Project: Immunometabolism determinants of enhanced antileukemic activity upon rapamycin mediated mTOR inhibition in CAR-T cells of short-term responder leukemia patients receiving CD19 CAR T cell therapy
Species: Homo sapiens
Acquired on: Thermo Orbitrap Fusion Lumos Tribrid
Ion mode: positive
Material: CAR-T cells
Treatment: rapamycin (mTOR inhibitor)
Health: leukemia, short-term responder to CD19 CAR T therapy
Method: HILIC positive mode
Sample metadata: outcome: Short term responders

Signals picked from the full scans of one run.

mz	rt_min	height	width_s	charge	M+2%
103.1311	0.68	8.6e5	4	-	-
166.0975	0.68	8.0e5	56	-	-
81.0447	0.68	6.6e5	10	-	-
250.0253	0.68	5.9e5	52	-	-
106.0863	0.68	3.1e5	55	-	-
244.1908	0.68	2.8e5	55	-	-
144.9888	0.68	2.5e5	19	-	-
368.4249	0.68	1.5e5	54	-	-
98.0601	0.68	1.2e5	13	-	-
186.9955	0.68	1.1e5	14	-	-
121.9662	0.69	1.2e6	3	-	-
126.1107	0.69	2.7e5	63	-	-
169.9660	0.69	1.5e5	45	-	-
246.1100	0.69	1.5e5	51	-	-
138.0913	0.70	5.7e5	63	-	-
211.9932	0.70	3.5e5	52	-	-
99.0553	0.71	2.5e5	53	-	-
187.9569	0.71	1.7e5	4	-	-
107.0604	0.74	1.3e5	54	-	-
294.2065	0.75	4.0e5	55	-	-
137.0651	0.75	2.3e5	24	-	-
99.0441	0.75	1.6e5	25	-	-
142.1227	0.75	1.5e5	54	-	-
167.1067	0.75	1.2e5	25	-	-
214.1437	0.75	1.2e5	52	-	-
100.0757	0.76	7.5e5	7	-	-
335.0107	0.76	2.2e5	4	-	-
152.0706	0.76	1.2e5	21	-	-
123.0804	0.77	6.5e5	70	-	-
168.9825	0.77	2.7e5	52	-	-
102.1309	0.77	1.3e5	8	-	-
277.1911	0.78	1.6e5	51	-	-
152.1071	0.78	1.2e5	54	-	-
200.2373	0.78	1.2e5	52	-	-
253.0205	0.79	1.1e6	52	1	-
310.9185	0.79	1.8e5	34	-	-
397.9629	0.79	1.6e5	48	-	-
227.0094	0.79	1.4e5	40	-	-
318.1912	0.79	1.3e5	37	-	-
137.0710	0.79	1.2e5	17	-	-
